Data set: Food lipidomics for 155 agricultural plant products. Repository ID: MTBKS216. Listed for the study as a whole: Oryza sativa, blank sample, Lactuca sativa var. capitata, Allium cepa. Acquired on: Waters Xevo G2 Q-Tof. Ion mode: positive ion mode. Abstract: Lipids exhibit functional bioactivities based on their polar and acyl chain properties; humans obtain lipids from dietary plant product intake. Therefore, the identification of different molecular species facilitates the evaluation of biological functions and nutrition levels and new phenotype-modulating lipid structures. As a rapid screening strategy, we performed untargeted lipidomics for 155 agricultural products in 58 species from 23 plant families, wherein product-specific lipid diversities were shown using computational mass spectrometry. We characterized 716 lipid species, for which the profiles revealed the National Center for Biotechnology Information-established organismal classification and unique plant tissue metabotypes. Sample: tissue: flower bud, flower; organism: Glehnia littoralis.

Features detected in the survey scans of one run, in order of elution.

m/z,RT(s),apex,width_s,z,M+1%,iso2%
155.974,824,3.0e2,6,-,-,-
170.129,827,8.3e2,3,-,-,-
146.977,828,4.8e2,2,-,-,-
118.085,828,3.1e2,3,-,-,-
149.026,829,2.9e2,4,-,-,-
171.151,829,9.0e2,4,-,-,-
207.155,830,2.6e2,3,-,-,-
188.952,830,7.5e2,2,-,-,-
196.998,830,8.4e2,2,-,-,-
203.030,830,3.9e2,2,-,-,-
170.124,831,6.3e2,6,-,-,-
171.148,831,7.0e2,3,-,-,-
130.050,832,2.8e2,2,-,-,-
111.091,832,2.8e2,4,-,-,-
190.954,833,7.3e2,3,-,-,-
118.085,833,5.1e2,2,-,-,-
197.002,833,5.0e2,2,-,-,-
171.151,834,8.8e2,2,-,-,-
188.961,834,6.5e2,2,-,-,-
190.959,835,7.9e2,8,-,-,-
182.982,835,4.0e2,1,-,-,-
213.182,836,3.5e2,2,-,-,-
149.930,837,1.2e3,18,-,-,-
122.070,838,3.5e2,2,-,-,-
147.929,839,7.4e2,2,-,-,-
146.981,839,7.1e2,2,-,-,-
129.103,839,3.4e2,3,-,-,-
149.927,840,7.0e2,3,-,-,-
153.131,840,3.3e2,2,-,-,-
197.002,840,3.8e2,4,-,-,-
217.053,841,2.7e2,3,-,-,-
146.980,843,7.2e2,2,-,-,-
170.123,845,7.7e2,1,-,-,-
146.986,846,6.2e2,1,-,-,-
149.927,846,4.9e2,2,-,-,-
197.000,846,3.5e2,1,-,-,-
146.979,847,5.9e2,3,-,-,-
170.129,848,6.0e2,3,-,-,-
215.023,848,3.6e2,1,-,-,-
171.149,848,6.9e2,12,-,-,-
171.152,849,5.0e2,3,-,-,-
190.957,849,7.9e2,3,-,-,-
155.971,849,5.5e2,2,-,-,-
188.958,850,9.6e2,28,-,-,-
190.961,851,4.2e2,1,-,-,-
113.069,852,5.9e2,2,-,-,-
125.069,852,2.6e2,2,-,-,-
129.102,853,3.9e2,2,-,-,-
144.984,853,8.4e2,3,-,-,-
197.004,854,4.2e2,2,-,-,-
188.963,855,5.0e2,2,-,-,-
118.087,856,3.3e2,2,-,-,-
149.929,856,1.1e3,3,-,-,-
171.151,856,7.0e2,4,-,-,-
114.088,856,4.5e2,1,-,-,-
139.047,856,3.9e2,1,-,-,-
146.984,858,4.8e2,2,-,-,-
171.147,858,4.7e2,2,-,-,-
203.030,859,5.4e2,2,-,-,-
114.089,859,2.8e2,3,-,-,-
195.120,860,2.6e2,2,-,-,-
171.150,860,6.6e2,2,-,-,-
170.128,861,6.6e2,4,-,-,-
129.105,861,2.7e2,2,-,-,-
111.090,861,3.8e2,2,-,-,-
155.975,862,3.3e2,12,-,-,-
207.157,862,3.6e2,2,-,-,-
171.148,863,1.4e3,2,-,-,-
197.002,864,4.7e2,2,-,-,-
188.961,864,6.6e2,2,-,-,-
217.043,864,2.8e2,1,-,-,-
190.958,864,7.1e2,11,-,-,-
169.125,864,4.2e2,2,-,-,-
111.088,865,3.2e2,5,-,-,-
199.163,865,2.9e2,2,-,-,-
170.126,865,3.6e2,2,-,-,-
129.103,866,2.6e2,4,-,-,-
188.957,867,8.9e2,3,-,-,-
147.932,868,9.6e2,3,-,-,-
139.073,869,2.7e2,2,-,-,-
